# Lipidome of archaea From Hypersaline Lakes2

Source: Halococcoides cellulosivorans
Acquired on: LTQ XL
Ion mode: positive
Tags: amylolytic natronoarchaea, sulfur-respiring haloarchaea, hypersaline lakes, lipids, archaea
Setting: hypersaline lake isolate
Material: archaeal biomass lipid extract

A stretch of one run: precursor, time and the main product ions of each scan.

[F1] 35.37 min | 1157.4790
406.391 | 28; 513.874 | 93; 515.945 | 22; 552.397 | 49; 622.471 | 352; 623.471 | 91; 784.432 | 89; 785.275 | 27; 794.185 | 250; 795.250 | 60; 860.459 | 24; 861.384 | 37; 862.161 | 65; 863.367 | 216; 864.233 | 999; 865.401 | 191; 866.291 | 62; 881.320 | 28; 896.509 | 53; 898.178 | 21; 898.905 | 42; 1058.734 | 68; 1059.701 | 59; 1060.629 | 22; 1137.876 | 24; 1140.255 | 22; 1155.831 | 38

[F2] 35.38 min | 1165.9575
1067.989 | 37; 1163.897 | 999

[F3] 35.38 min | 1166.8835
1163.919 | 999; 1165.048 | 579

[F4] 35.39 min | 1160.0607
622.447 | 339; 623.653 | 113; 784.668 | 104; 789.631 | 93; 794.109 | 548; 795.154 | 160; 796.185 | 89; 799.283 | 90; 862.042 | 211; 863.716 | 342; 864.530 | 999; 865.575 | 413; 866.200 | 230; 867.219 | 155; 868.208 | 128; 869.157 | 300; 881.267 | 117; 885.480 | 95; 899.865 | 406; 900.725 | 140; 901.777 | 215; 902.728 | 216; 1023.525 | 115; 1059.802 | 101; 1060.769 | 152; 1061.967 | 661; 1062.856 | 343; 1064.079 | 424; 1065.124 | 180; 1091.816 | 355; 1092.802 | 95; 1136.334 | 95; 1139.950 | 137; 1140.994 | 124; 1141.811 | 243; 1142.747 | 168

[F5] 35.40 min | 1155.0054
325.329 | 60; 513.878 | 57; 609.072 | 55; 622.383 | 43; 649.758 | 54; 749.905 | 62; 753.634 | 76; 772.218 | 59; 787.850 | 86; 794.275 | 220; 815.662 | 52; 819.768 | 46; 836.629 | 49; 838.177 | 89; 862.234 | 133; 904.567 | 54; 987.798 | 66; 991.459 | 64; 999.763 | 94; 1084.114 | 90; 1087.863 | 57; 1107.393 | 85; 1109.832 | 45; 1113.767 | 63; 1118.157 | 113; 1128.796 | 60; 1129.928 | 55; 1134.723 | 69; 1135.743 | 229; 1136.749 | 76; 1137.641 | 83; 1139.053 | 180; 1142.142 | 44; 1144.050 | 49; 1151.820 | 999; 1152.995 | 525

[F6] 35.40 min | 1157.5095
272.184 | 37; 406.465 | 79; 514.073 | 228; 515.205 | 54; 621.775 | 43; 622.461 | 499; 623.710 | 87; 624.629 | 34; 653.639 | 84; 714.171 | 35; 784.606 | 137; 793.944 | 324; 794.912 | 189; 796.149 | 59; 860.402 | 43; 861.431 | 34; 862.351 | 148; 863.006 | 168; 863.807 | 888; 864.437 | 999; 865.214 | 500; 866.192 | 65; 881.546 | 64; 896.579 | 99; 976.318 | 41; 1058.802 | 87; 1059.847 | 71; 1060.844 | 54; 1061.870 | 56; 1133.601 | 34; 1137.086 | 36; 1138.182 | 41; 1138.850 | 50; 1139.659 | 92; 1140.768 | 37; 1155.106 | 39

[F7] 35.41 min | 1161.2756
622.518 | 313; 627.598 | 173; 719.637 | 167; 789.777 | 349; 794.318 | 285; 795.266 | 217; 796.294 | 203; 800.168 | 145; 863.774 | 275; 864.543 | 684; 865.443 | 436; 867.283 | 225; 868.515 | 219; 869.183 | 360; 870.363 | 267; 871.347 | 165; 899.882 | 448; 900.880 | 362; 901.868 | 638; 902.807 | 340; 903.889 | 171; 904.879 | 137; 1024.058 | 171; 1024.859 | 171; 1061.789 | 582; 1062.797 | 751; 1063.965 | 999; 1064.904 | 618; 1066.054 | 427; 1066.994 | 130; 1091.750 | 682; 1092.741 | 285; 1093.611 | 144; 1141.824 | 471; 1142.782 | 249; 1143.967 | 152

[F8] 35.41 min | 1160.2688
514.132 | 167; 622.477 | 360; 623.592 | 134; 627.604 | 128; 719.626 | 115; 784.609 | 130; 789.775 | 296; 794.110 | 446; 795.121 | 142; 798.665 | 100; 799.470 | 111; 863.303 | 278; 864.206 | 999; 865.292 | 298; 866.123 | 249; 867.323 | 187; 868.935 | 355; 870.231 | 210; 899.084 | 121; 899.867 | 346; 900.674 | 228; 901.857 | 309; 902.793 | 205; 903.861 | 143; 1060.568 | 193; 1061.875 | 801; 1062.925 | 318; 1063.925 | 584; 1064.874 | 290; 1065.928 | 123; 1091.772 | 587; 1140.552 | 158; 1141.781 | 466; 1142.798 | 210; 1143.892 | 110; 1157.793 | 166

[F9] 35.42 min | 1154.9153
406.493 | 59; 514.139 | 64; 622.303 | 70; 697.279 | 114; 793.960 | 119; 795.114 | 84; 835.746 | 47; 860.423 | 86; 862.474 | 99; 866.746 | 91; 901.576 | 44; 940.901 | 43; 990.893 | 85; 1000.238 | 102; 1019.713 | 42; 1057.808 | 78; 1069.783 | 44; 1070.992 | 87; 1071.839 | 54; 1074.246 | 46; 1086.313 | 146; 1086.940 | 74; 1087.644 | 53; 1094.415 | 46; 1097.854 | 48; 1102.843 | 82; 1117.857 | 107; 1130.051 | 228; 1134.982 | 57; 1136.973 | 81; 1137.811 | 77; 1138.687 | 61; 1144.951 | 54; 1151.918 | 999; 1152.783 | 244; 1154.920 | 97

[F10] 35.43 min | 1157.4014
272.218 | 49; 406.445 | 80; 514.008 | 139; 514.936 | 37; 531.023 | 28; 552.424 | 86; 622.420 | 412; 623.424 | 117; 624.221 | 26; 784.295 | 61; 785.638 | 42; 789.598 | 67; 791.680 | 30; 793.482 | 62; 794.159 | 443; 795.091 | 137; 859.124 | 26; 860.720 | 65; 862.334 | 116; 863.579 | 614; 864.390 | 999; 865.395 | 251; 866.193 | 64; 867.118 | 34; 881.125 | 111; 894.621 | 33; 896.428 | 75; 897.610 | 81; 1058.719 | 138; 1059.803 | 124; 1119.434 | 40; 1137.903 | 42; 1138.811 | 42; 1139.950 | 45; 1143.517 | 36; 1155.062 | 36

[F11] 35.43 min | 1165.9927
1067.016 | 20; 1163.260 | 124; 1163.904 | 999

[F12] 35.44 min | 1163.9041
901.859 | 600; 1046.017 | 999

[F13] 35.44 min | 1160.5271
514.004 | 191; 622.378 | 244; 623.733 | 148; 719.672 | 184; 789.720 | 317; 794.186 | 397; 795.303 | 307; 799.198 | 222; 864.203 | 618; 865.174 | 487; 866.253 | 213; 867.137 | 222; 869.227 | 412; 870.405 | 122; 898.805 | 135; 899.787 | 572; 900.740 | 311; 901.790 | 349; 902.926 | 163; 903.899 | 114; 1023.971 | 108; 1024.851 | 127; 1061.864 | 999; 1062.900 | 486; 1064.030 | 564; 1065.069 | 383; 1066.070 | 121; 1091.585 | 278; 1092.766 | 222; 1093.815 | 157; 1101.901 | 127; 1139.769 | 146; 1141.011 | 242; 1141.837 | 390; 1142.859 | 158; 1157.955 | 123

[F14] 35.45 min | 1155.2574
514.209 | 187; 514.954 | 138; 714.612 | 247; 768.981 | 101; 789.180 | 200; 792.004 | 122; 794.016 | 447; 838.246 | 229; 839.607 | 147; 856.370 | 124; 857.793 | 144; 862.723 | 331; 864.168 | 432; 940.990 | 107; 950.650 | 109; 978.652 | 156; 1000.940 | 204; 1002.020 | 106; 1056.572 | 121; 1072.979 | 124; 1078.698 | 119; 1086.617 | 112; 1098.891 | 152; 1104.675 | 147; 1108.822 | 131; 1111.457 | 141; 1118.965 | 427; 1133.338 | 538; 1135.725 | 115; 1137.675 | 119; 1138.426 | 178; 1143.167 | 187; 1143.863 | 145; 1146.976 | 129; 1152.733 | 999; 1153.443 | 232

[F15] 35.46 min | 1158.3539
513.969 | 187; 622.442 | 423; 623.393 | 222; 653.570 | 89; 784.375 | 186; 785.472 | 66; 789.559 | 59; 794.074 | 430; 794.889 | 160; 795.941 | 145; 859.983 | 46; 861.082 | 71; 862.274 | 180; 863.415 | 450; 864.193 | 982; 865.180 | 999; 866.343 | 156; 867.394 | 55; 880.819 | 48; 881.479 | 78; 896.558 | 81; 897.734 | 76; 898.646 | 79; 899.809 | 50; 1023.927 | 58; 1058.555 | 73; 1059.641 | 114; 1060.753 | 49; 1061.812 | 149; 1062.952 | 62; 1064.047 | 85; 1091.697 | 81; 1126.890 | 50; 1139.801 | 124; 1141.822 | 132; 1155.601 | 79

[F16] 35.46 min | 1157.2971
272.239 | 45; 406.400 | 24; 513.244 | 23; 514.073 | 125; 515.245 | 42; 552.356 | 58; 622.393 | 404; 623.375 | 82; 714.398 | 43; 784.326 | 107; 785.465 | 71; 787.896 | 71; 790.034 | 23; 794.163 | 382; 795.269 | 126; 796.305 | 60; 861.126 | 23; 862.283 | 123; 863.419 | 271; 864.211 | 999; 865.169 | 261; 865.972 | 79; 881.197 | 67; 882.020 | 24; 896.577 | 120; 897.614 | 48; 899.983 | 48; 1058.653 | 126; 1059.875 | 86; 1061.648 | 47; 1094.253 | 44; 1132.705 | 25; 1133.813 | 28; 1139.731 | 93; 1140.799 | 38; 1154.966 | 30

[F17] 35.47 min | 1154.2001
406.485 | 105; 578.521 | 72; 585.054 | 188; 767.398 | 77; 770.007 | 88; 790.470 | 85; 794.234 | 135; 837.376 | 102; 940.298 | 69; 941.970 | 82; 947.897 | 126; 1000.055 | 115; 1001.180 | 65; 1022.805 | 70; 1047.290 | 186; 1072.063 | 81; 1077.481 | 66; 1083.942 | 190; 1086.201 | 118; 1091.902 | 174; 1107.009 | 72; 1109.767 | 165; 1111.098 | 173; 1117.741 | 67; 1120.843 | 133; 1123.373 | 85; 1128.438 | 122; 1130.398 | 56; 1131.559 | 344; 1133.981 | 259; 1135.854 | 308; 1137.028 | 138; 1137.719 | 140; 1138.689 | 84; 1141.959 | 52; 1151.787 | 999

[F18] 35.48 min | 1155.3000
514.519 | 271; 535.183 | 202; 552.506 | 136; 622.491 | 373; 702.609 | 119; 719.648 | 136; 772.569 | 139; 790.117 | 174; 794.210 | 999; 795.400 | 263; 838.909 | 185; 862.290 | 171; 863.211 | 164; 864.153 | 194; 865.124 | 205; 883.848 | 173; 939.686 | 102; 943.149 | 197; 1000.879 | 108; 1016.367 | 103; 1057.839 | 146; 1073.405 | 180; 1083.927 | 245; 1085.519 | 169; 1088.290 | 134; 1092.263 | 168; 1095.178 | 220; 1107.694 | 238; 1118.288 | 201; 1124.610 | 104; 1126.968 | 136; 1128.365 | 312; 1135.352 | 470; 1140.030 | 276; 1142.825 | 102; 1152.716 | 849

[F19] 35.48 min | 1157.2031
406.430 | 49; 513.337 | 33; 514.041 | 105; 620.511 | 22; 622.318 | 222; 623.606 | 82; 653.716 | 42; 784.129 | 23; 784.833 | 38; 789.848 | 34; 793.593 | 53; 794.451 | 228; 795.272 | 56; 796.281 | 46; 861.199 | 31; 862.323 | 131; 863.097 | 55; 864.120 | 999; 865.308 | 139; 866.190 | 36; 879.426 | 23; 881.204 | 37; 896.809 | 110; 898.645 | 23; 1022.458 | 27; 1058.521 | 166; 1059.742 | 30; 1062.009 | 28; 1076.836 | 28; 1084.660 | 25; 1090.779 | 27; 1124.650 | 36; 1137.560 | 37; 1139.937 | 24; 1141.029 | 27; 1154.709 | 33

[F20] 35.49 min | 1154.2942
370.951 | 35; 417.499 | 48; 552.550 | 42; 754.380 | 35; 770.098 | 70; 771.325 | 36; 776.325 | 60; 794.477 | 65; 855.546 | 64; 864.501 | 96; 912.169 | 52; 941.765 | 79; 944.879 | 60; 947.614 | 54; 994.905 | 47; 1000.113 | 145; 1015.262 | 45; 1016.538 | 38; 1023.717 | 41; 1056.512 | 101; 1072.942 | 36; 1083.763 | 55; 1085.884 | 35; 1087.030 | 35; 1087.756 | 36; 1105.643 | 61; 1107.851 | 139; 1117.827 | 62; 1119.836 | 44; 1132.743 | 61; 1133.981 | 167; 1135.595 | 89; 1137.805 | 39; 1139.566 | 72; 1144.095 | 80; 1151.861 | 999

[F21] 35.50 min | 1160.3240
513.960 | 101; 622.436 | 263; 623.459 | 144; 654.551 | 134; 719.337 | 89; 789.784 | 185; 794.037 | 253; 796.792 | 132; 799.316 | 167; 864.173 | 623; 865.288 | 266; 866.077 | 157; 867.200 | 277; 868.992 | 454; 870.126 | 83; 881.318 | 83; 899.913 | 526; 900.843 | 202; 901.932 | 257; 1024.721 | 98; 1060.732 | 96; 1061.883 | 999; 1062.839 | 265; 1064.000 | 462; 1065.068 | 161; 1078.919 | 105; 1091.844 | 196; 1092.647 | 158; 1101.902 | 114; 1133.116 | 81; 1139.778 | 200; 1140.988 | 237; 1141.843 | 272; 1142.944 | 120; 1157.426 | 126; 1158.043 | 82

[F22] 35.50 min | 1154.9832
272.328 | 177; 406.377 | 113; 492.597 | 76; 514.060 | 414; 537.037 | 67; 784.531 | 94; 790.061 | 101; 793.630 | 164; 794.327 | 999; 800.183 | 62; 845.504 | 111; 855.448 | 64; 862.344 | 120; 863.241 | 145; 864.319 | 72; 946.172 | 110; 986.435 | 65; 1000.134 | 164; 1001.320 | 121; 1049.936 | 72; 1057.587 | 96; 1070.068 | 87; 1073.436 | 66; 1092.876 | 68; 1110.625 | 107; 1116.362 | 96; 1129.764 | 379; 1132.141 | 99; 1134.004 | 101; 1134.948 | 148; 1135.927 | 175; 1136.881 | 76; 1137.922 | 177; 1138.690 | 115; 1151.776 | 828; 1152.906 | 416

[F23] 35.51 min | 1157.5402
272.050 | 76; 406.408 | 31; 513.552 | 45; 514.204 | 90; 515.611 | 38; 552.066 | 47; 621.449 | 33; 622.575 | 308; 623.429 | 51; 653.670 | 56; 714.375 | 42; 784.247 | 79; 785.360 | 62; 787.549 | 48; 789.847 | 84; 793.662 | 167; 794.272 | 233; 795.088 | 185; 796.218 | 60; 862.276 | 225; 863.449 | 248; 864.383 | 999; 865.306 | 188; 866.326 | 52; 881.890 | 34; 883.490 | 28; 896.524 | 107; 897.891 | 29; 1058.618 | 141; 1059.649 | 63; 1062.048 | 85; 1136.485 | 29; 1137.273 | 34; 1139.913 | 32; 1141.006 | 35; 1154.993 | 32

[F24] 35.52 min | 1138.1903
373.276 | 154; 423.486 | 56; 443.517 | 55; 534.709 | 58; 552.308 | 53; 604.982 | 75; 633.486 | 53; 702.727 | 58; 713.971 | 103; 794.267 | 228; 795.550 | 88; 862.101 | 111; 885.831 | 54; 891.750 | 102; 974.429 | 59; 1050.909 | 107; 1056.824 | 639; 1057.817 | 351; 1058.514 | 57; 1069.943 | 123; 1071.274 | 89; 1099.692 | 55; 1101.994 | 999; 1102.871 | 625; 1103.858 | 433; 1104.808 | 243; 1105.858 | 87; 1108.975 | 63; 1111.799 | 66; 1112.665 | 145; 1113.422 | 271; 1117.683 | 68; 1118.777 | 77; 1120.356 | 79; 1121.950 | 123; 1135.908 | 65

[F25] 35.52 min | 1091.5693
705.761 | 43; 706.909 | 27; 912.514 | 24; 956.688 | 27; 994.208 | 92; 994.828 | 999; 1021.676 | 56; 1022.953 | 21; 1023.942 | 157; 1024.974 | 101; 1042.350 | 24; 1062.474 | 22; 1072.131 | 33; 1074.030 | 31; 1074.675 | 54; 1075.827 | 36; 1088.974 | 88; 1089.954 | 31

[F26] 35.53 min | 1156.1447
406.341 | 201; 514.002 | 399; 622.227 | 559; 623.679 | 86; 653.435 | 148; 784.501 | 186; 787.853 | 149; 791.689 | 102; 793.635 | 250; 794.259 | 592; 795.094 | 251; 796.339 | 122; 838.629 | 128; 856.607 | 86; 860.378 | 107; 862.404 | 540; 863.357 | 331; 864.129 | 999; 864.862 | 305; 895.691 | 145; 898.481 | 124; 940.049 | 81; 999.786 | 124; 1000.961 | 107; 1001.895 | 107; 1021.313 | 137; 1047.408 | 114; 1058.658 | 205; 1096.709 | 141; 1132.384 | 102; 1133.752 | 121; 1139.861 | 224; 1144.117 | 82; 1145.791 | 84; 1153.008 | 166; 1153.882 | 109

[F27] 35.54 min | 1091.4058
333.667 | 26; 353.667 | 25; 406.412 | 80; 705.888 | 123; 706.672 | 46; 812.839 | 20; 889.962 | 36; 912.609 | 35; 947.862 | 30; 952.814 | 29; 956.865 | 43; 994.175 | 149; 994.845 | 999; 996.909 | 20; 997.747 | 21; 1020.707 | 33; 1021.718 | 120; 1022.804 | 50; 1023.823 | 230; 1024.894 | 220; 1028.667 | 22; 1045.728 | 42; 1046.668 | 28; 1054.315 | 22; 1057.551 | 35; 1066.175 | 51; 1070.003 | 20; 1071.894 | 82; 1073.700 | 57; 1074.488 | 89; 1075.769 | 115; 1088.952 | 261

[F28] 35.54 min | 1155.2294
271.851 | 79; 373.384 | 76; 473.785 | 57; 513.916 | 177; 620.234 | 69; 622.347 | 107; 714.155 | 60; 728.740 | 69; 784.645 | 59; 788.096 | 161; 789.022 | 57; 794.205 | 999; 795.343 | 137; 838.099 | 231; 838.985 | 78; 855.538 | 97; 861.425 | 116; 862.280 | 261; 863.435 | 74; 864.373 | 185; 895.589 | 60; 896.642 | 74; 940.889 | 177; 990.868 | 75; 999.868 | 111; 1000.869 | 135; 1085.937 | 86; 1109.698 | 68; 1129.943 | 58; 1131.341 | 73; 1134.967 | 199; 1136.116 | 102; 1137.253 | 64; 1145.726 | 77; 1152.100 | 83; 1153.045 | 186

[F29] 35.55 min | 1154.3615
323.268 | 92; 552.790 | 73; 620.560 | 88; 711.369 | 71; 714.609 | 76; 776.599 | 108; 794.309 | 392; 851.725 | 143; 862.334 | 183; 864.331 | 107; 958.331 | 135; 973.037 | 196; 999.994 | 251; 1000.817 | 94; 1015.938 | 79; 1072.101 | 271; 1072.871 | 137; 1084.930 | 113; 1086.035 | 148; 1092.880 | 105; 1104.834 | 78; 1106.014 | 116; 1107.004 | 218; 1107.737 | 82; 1116.894 | 92; 1118.052 | 149; 1119.557 | 154; 1122.282 | 121; 1129.925 | 190; 1133.602 | 201; 1134.212 | 127; 1135.874 | 80; 1136.866 | 93; 1143.000 | 260; 1151.795 | 999; 1152.756 | 761

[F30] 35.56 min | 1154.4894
513.049 | 91; 514.003 | 128; 515.396 | 79; 621.937 | 97; 771.022 | 116; 788.140 | 99; 793.888 | 342; 794.490 | 451; 823.032 | 134; 824.022 | 94; 855.848 | 139; 859.892 | 105; 862.042 | 315; 864.149 | 139; 959.621 | 77; 972.712 | 105; 983.868 | 116; 1000.135 | 396; 1001.304 | 270; 1057.860 | 217; 1073.795 | 145; 1083.396 | 94; 1101.686 | 157; 1105.709 | 124; 1107.945 | 89; 1108.811 | 107; 1123.434 | 172; 1129.588 | 230; 1134.107 | 120; 1135.102 | 221; 1135.854 | 200; 1137.335 | 246; 1138.000 | 127; 1140.676 | 97; 1141.722 | 128; 1151.925 | 999

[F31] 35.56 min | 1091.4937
705.892 | 31; 952.838 | 20; 956.695 | 27; 994.140 | 156; 994.813 | 999; 1020.494 | 33; 1021.774 | 38; 1023.148 | 56; 1023.862 | 165; 1024.863 | 47; 1062.368 | 26; 1071.702 | 52; 1073.790 | 54; 1088.989 | 166

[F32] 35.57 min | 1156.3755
272.149 | 127; 434.265 | 101; 513.942 | 658; 514.943 | 92; 531.312 | 117; 552.141 | 105; 553.271 | 82; 622.478 | 500; 623.492 | 160; 713.945 | 80; 784.290 | 181; 786.269 | 79; 787.392 | 111; 793.557 | 343; 794.342 | 999; 795.240 | 638; 796.335 | 81; 860.430 | 144; 862.324 | 559; 863.720 | 662; 864.473 | 881; 865.264 | 427; 881.944 | 74; 894.555 | 83; 897.823 | 76; 908.777 | 75; 1001.049 | 99; 1021.030 | 114; 1056.786 | 105; 1058.776 | 442; 1103.015 | 120; 1104.297 | 167; 1131.406 | 113; 1132.775 | 95; 1138.340 | 132; 1139.904 | 223

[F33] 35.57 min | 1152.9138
533.337 | 25; 634.328 | 34; 766.657 | 27; 837.822 | 55; 866.036 | 22; 909.117 | 30; 938.696 | 43; 989.760 | 21; 991.076 | 28; 999.862 | 75; 1043.831 | 31; 1069.879 | 78; 1071.007 | 84; 1072.096 | 41; 1085.957 | 25; 1098.536 | 34; 1102.936 | 35; 1103.942 | 97; 1105.078 | 64; 1105.783 | 48; 1112.968 | 27; 1114.868 | 74; 1129.130 | 90; 1132.109 | 55; 1133.831 | 20; 1135.200 | 65; 1137.928 | 51; 1149.896 | 999; 1150.885 | 345

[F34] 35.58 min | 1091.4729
407.651 | 22; 832.457 | 27; 912.746 | 38; 956.838 | 35; 994.654 | 999; 1021.775 | 48; 1022.733 | 25; 1023.821 | 127; 1024.734 | 107; 1060.812 | 22; 1072.384 | 27; 1073.309 | 21; 1074.479 | 26; 1075.773 | 41; 1081.806 | 24; 1088.886 | 137; 1089.972 | 97

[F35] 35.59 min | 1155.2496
406.320 | 77; 434.376 | 82; 513.980 | 477; 552.431 | 205; 587.668 | 97; 621.693 | 79; 622.523 | 101; 713.753 | 106; 714.432 | 62; 753.757 | 86; 786.547 | 55; 787.817 | 128; 794.184 | 999; 837.799 | 226; 839.077 | 56; 862.112 | 505; 863.414 | 249; 864.327 | 460; 894.749 | 236; 999.924 | 346; 1000.964 | 81; 1056.850 | 89; 1057.987 | 65; 1073.890 | 64; 1085.553 | 53; 1092.662 | 59; 1103.102 | 66; 1105.169 | 67; 1107.823 | 102; 1129.552 | 245; 1130.775 | 196; 1135.145 | 108; 1138.754 | 154; 1143.678 | 74; 1152.073 | 62; 1152.967 | 184

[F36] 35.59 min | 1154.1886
434.349 | 235; 460.009 | 108; 513.595 | 119; 592.403 | 115; 709.705 | 100; 731.438 | 135; 770.637 | 127; 782.721 | 120; 784.506 | 173; 794.123 | 267; 795.249 | 259; 837.897 | 504; 860.216 | 184; 864.086 | 198; 893.548 | 154; 974.319 | 100; 978.687 | 161; 999.889 | 999; 1000.709 | 251; 1017.823 | 140; 1049.566 | 121; 1056.849 | 120; 1059.464 | 144; 1062.970 | 137; 1075.079 | 123; 1092.851 | 257; 1107.607 | 330; 1111.991 | 344; 1128.983 | 130; 1131.539 | 116; 1133.928 | 137; 1134.960 | 427; 1135.899 | 156; 1139.477 | 145; 1142.741 | 132; 1151.994 | 800

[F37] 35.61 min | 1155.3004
272.170 | 89; 512.940 | 44; 513.985 | 388; 566.630 | 47; 622.422 | 218; 714.469 | 47; 770.908 | 67; 790.048 | 52; 794.056 | 999; 795.098 | 218; 796.177 | 77; 837.687 | 144; 839.285 | 63; 839.949 | 60; 855.833 | 46; 859.907 | 98; 862.165 | 396; 863.622 | 283; 864.421 | 185; 881.346 | 66; 894.504 | 91; 991.778 | 75; 999.933 | 175; 1001.000 | 120; 1002.368 | 50; 1056.566 | 47; 1057.684 | 74; 1081.319 | 45; 1095.192 | 53; 1107.062 | 60; 1125.814 | 54; 1130.493 | 95; 1131.859 | 62; 1135.162 | 61; 1138.104 | 107; 1152.947 | 211

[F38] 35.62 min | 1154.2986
356.279 | 129; 620.354 | 183; 793.537 | 272; 794.350 | 999; 800.786 | 198; 837.784 | 734; 838.618 | 290; 859.422 | 161; 861.826 | 577; 863.858 | 335; 864.526 | 175; 881.693 | 176; 895.818 | 188; 899.659 | 159; 933.933 | 215; 939.828 | 345; 960.215 | 233; 999.984 | 699; 1001.030 | 216; 1002.093 | 140; 1056.066 | 247; 1072.187 | 335; 1073.094 | 248; 1078.930 | 180; 1084.875 | 141; 1086.049 | 222; 1105.808 | 200; 1107.608 | 242; 1117.938 | 171; 1120.163 | 421; 1133.666 | 314; 1134.939 | 294; 1135.865 | 212; 1139.918 | 399; 1143.584 | 548; 1151.729 | 992

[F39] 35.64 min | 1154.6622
272.097 | 79; 406.486 | 68; 513.560 | 56; 514.214 | 246; 552.534 | 150; 620.220 | 72; 622.666 | 88; 714.449 | 124; 751.966 | 81; 782.450 | 73; 787.538 | 62; 794.084 | 999; 795.186 | 193; 837.988 | 199; 838.918 | 148; 862.267 | 248; 864.339 | 214; 865.154 | 86; 894.757 | 54; 945.324 | 72; 999.771 | 363; 1000.870 | 199; 1001.995 | 80; 1056.515 | 84; 1071.020 | 50; 1074.629 | 98; 1088.029 | 60; 1105.749 | 50; 1117.736 | 54; 1133.749 | 101; 1134.622 | 75; 1136.211 | 104; 1137.098 | 60; 1138.097 | 78; 1151.933 | 382; 1152.945 | 136

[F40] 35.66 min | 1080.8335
265.283 | 23; 309.318 | 43; 341.344 | 45; 353.339 | 43; 385.344 | 64; 397.298 | 39; 441.315 | 38; 485.375 | 41; 529.389 | 31; 573.373 | 21; 661.462 | 27; 737.487 | 21; 811.584 | 22; 975.827 | 25; 999.863 | 410; 1000.978 | 236; 1061.910 | 21; 1063.676 | 999; 1064.833 | 504
